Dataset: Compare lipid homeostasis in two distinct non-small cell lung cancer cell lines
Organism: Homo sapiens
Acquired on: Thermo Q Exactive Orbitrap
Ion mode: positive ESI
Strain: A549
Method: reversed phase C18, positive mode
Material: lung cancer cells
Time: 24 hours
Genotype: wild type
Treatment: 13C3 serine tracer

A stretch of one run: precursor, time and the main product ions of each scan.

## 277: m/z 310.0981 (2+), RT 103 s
mz,intensity
76.0214,100
164.0284,82
181.0552,55
168.9633,39
84.0443,31
130.0499,26
233.0585,25
228.0373,20
117.0194,18
146.0176,15
142.0320,9
78.0172,8
58.9952,7
247.0654,6
170.0266,5
310.0969,5
293.0703,5
215.0477,4
89.9557,3
130.7827,3
187.0529,3
315.9987,3
135.0085,3
70.4508,2
89.9881,2
213.4310,2
66.9675,2
54.4232,2

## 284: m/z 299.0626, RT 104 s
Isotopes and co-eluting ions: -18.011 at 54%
mz,intensity
285.0275,100
283.0488,47
299.0611,36
91.0573,13
268.9960,12
227.0398,9
73.0468,8
267.0162,8
236.2678,5
214.8428,5
219.8620,4
103.0924,4
50.9956,4

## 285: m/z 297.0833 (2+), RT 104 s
mz,intensity
299.0609,100
283.0298,20
281.0502,10
266.9981,4
91.0571,3
73.0466,3
225.0425,3

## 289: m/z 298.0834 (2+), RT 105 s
mz,intensity
300.0616,100
284.0302,20
282.0509,11
267.9986,3
91.0574,3
226.0425,2

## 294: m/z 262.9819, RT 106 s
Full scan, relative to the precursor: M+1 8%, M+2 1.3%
mz,intensity
104.9921,100

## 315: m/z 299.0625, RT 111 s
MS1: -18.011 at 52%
mz,intensity
285.0280,100
283.0490,44
299.0612,43
268.9959,19
91.0572,14
73.0468,13
227.0389,10
250.9929,6
89.0414,6
141.9084,5
131.0034,5

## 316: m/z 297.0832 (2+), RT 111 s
mz,intensity
299.0611,100
283.0300,21
281.0503,11
266.9989,3
91.0572,3
225.0425,3
73.0467,2

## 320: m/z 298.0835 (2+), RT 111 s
mz,intensity
300.0616,100
284.0304,16
282.0507,12
267.9994,3
226.0420,2
73.0467,2

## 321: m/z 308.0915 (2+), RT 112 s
mz,intensity
76.0214,100
162.0216,80
179.0488,49
84.0443,38
130.0498,35
233.0588,22
144.0112,17
116.0164,17
142.0319,8
170.0266,6
231.0429,6
245.0595,6
308.0893,4
291.0659,4
58.9954,3
177.0324,3
215.0492,3
77.4942,3
77.3637,3
60.0949,2
63.5966,2
63.2114,2

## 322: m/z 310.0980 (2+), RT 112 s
mz,intensity
76.0215,100
164.0286,69
181.0550,45
168.9635,34
84.0443,27
233.0584,22
146.0180,20
228.0370,20
130.0496,20
117.0196,15
142.0320,9
247.0640,6
215.0484,6
58.9951,6
78.0171,5
170.0271,5
78.0460,4
234.7682,3
310.0974,3
220.1323,3
86.5225,3
188.3519,3
124.3501,3
216.2956,3
93.4962,3
282.6093,3
88.8948,3
111.7769,3

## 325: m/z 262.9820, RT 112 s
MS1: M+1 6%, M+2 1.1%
mz,intensity
104.9921,100

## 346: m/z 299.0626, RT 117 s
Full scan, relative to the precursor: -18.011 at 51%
mz,intensity
285.0275,100
299.0611,55
283.0499,35
268.9963,16
91.0574,12
73.0466,9
227.0412,6
75.0437,5
62.0145,4

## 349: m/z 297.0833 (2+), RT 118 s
mz,intensity
299.0610,100
283.0299,20
281.0502,10
266.9980,3
91.0572,3
225.0427,3
73.0467,2

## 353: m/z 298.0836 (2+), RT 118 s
mz,intensity
300.0616,100
284.0304,19
282.0513,11
267.9984,4
91.0572,3

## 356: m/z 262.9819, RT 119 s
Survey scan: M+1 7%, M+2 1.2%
mz,intensity
104.9921,100

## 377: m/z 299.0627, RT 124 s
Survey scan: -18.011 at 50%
mz,intensity
285.0270,100
299.0608,61
283.0488,44
268.9962,23
267.0165,11
73.0465,7
227.0389,7
108.9560,6

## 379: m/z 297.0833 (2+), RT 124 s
mz,intensity
299.0611,100
283.0299,20
281.0502,10
266.9985,3
91.0572,3
225.0423,3
73.0468,2

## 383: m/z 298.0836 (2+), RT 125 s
mz,intensity
300.0616,100
284.0299,21
282.0508,10
267.9993,3
91.0572,3
226.0433,3

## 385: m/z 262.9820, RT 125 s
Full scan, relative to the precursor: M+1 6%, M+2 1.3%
mz,intensity
104.9921,100
204.9392,3

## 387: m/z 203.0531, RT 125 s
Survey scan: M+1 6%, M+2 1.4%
mz,intensity
203.0522,100
119.0189,21
101.0079,5
161.0657,5
137.0294,3
128.9539,2
198.0939,2
56.0872,1

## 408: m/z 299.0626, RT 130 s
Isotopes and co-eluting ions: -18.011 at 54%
mz,intensity
285.0269,100
283.0501,49
299.0608,34
268.9949,15
91.0571,15
73.0469,13
267.0159,11
151.0164,6
80.9474,5
105.9331,5
217.0307,5
132.1472,5
120.8524,5

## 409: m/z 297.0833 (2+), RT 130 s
mz,intensity
299.0610,100
283.0298,18
281.0501,11
266.9987,3
91.0573,3
73.0467,2
225.0425,2

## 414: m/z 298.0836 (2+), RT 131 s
mz,intensity
300.0616,100
284.0300,18
282.0504,10
267.9992,3
91.0571,2

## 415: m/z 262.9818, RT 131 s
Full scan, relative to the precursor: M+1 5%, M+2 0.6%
mz,intensity
104.9921,100

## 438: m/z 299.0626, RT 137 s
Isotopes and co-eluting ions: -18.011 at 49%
mz,intensity
285.0275,100
299.0616,45
283.0490,34
268.9978,11
73.0469,10
91.0571,10
267.0182,9
227.0411,7
284.0284,6
234.9583,6
80.9474,5
159.0557,4
155.0067,4

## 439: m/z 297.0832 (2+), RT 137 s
mz,intensity
299.0610,100
283.0298,19
281.0501,10
266.9985,4
91.0572,3
225.0423,2

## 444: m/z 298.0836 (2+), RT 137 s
mz,intensity
300.0615,100
284.0299,17
282.0504,9
267.9992,2
91.0571,2
73.0466,2

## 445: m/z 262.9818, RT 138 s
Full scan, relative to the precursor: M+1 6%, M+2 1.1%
mz,intensity
104.9921,100
128.9531,3
204.9391,2

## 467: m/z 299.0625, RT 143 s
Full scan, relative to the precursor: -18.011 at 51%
mz,intensity
285.0274,100
283.0494,58
299.0619,54
268.9960,19
91.0569,11
73.0466,10
214.9305,8
227.0396,7
93.0541,7
281.0491,6
163.9503,6
51.0793,5

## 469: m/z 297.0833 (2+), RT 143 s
mz,intensity
299.0609,100
283.0297,21
281.0500,9
91.0572,4
266.9985,3
73.0467,2
225.0423,2
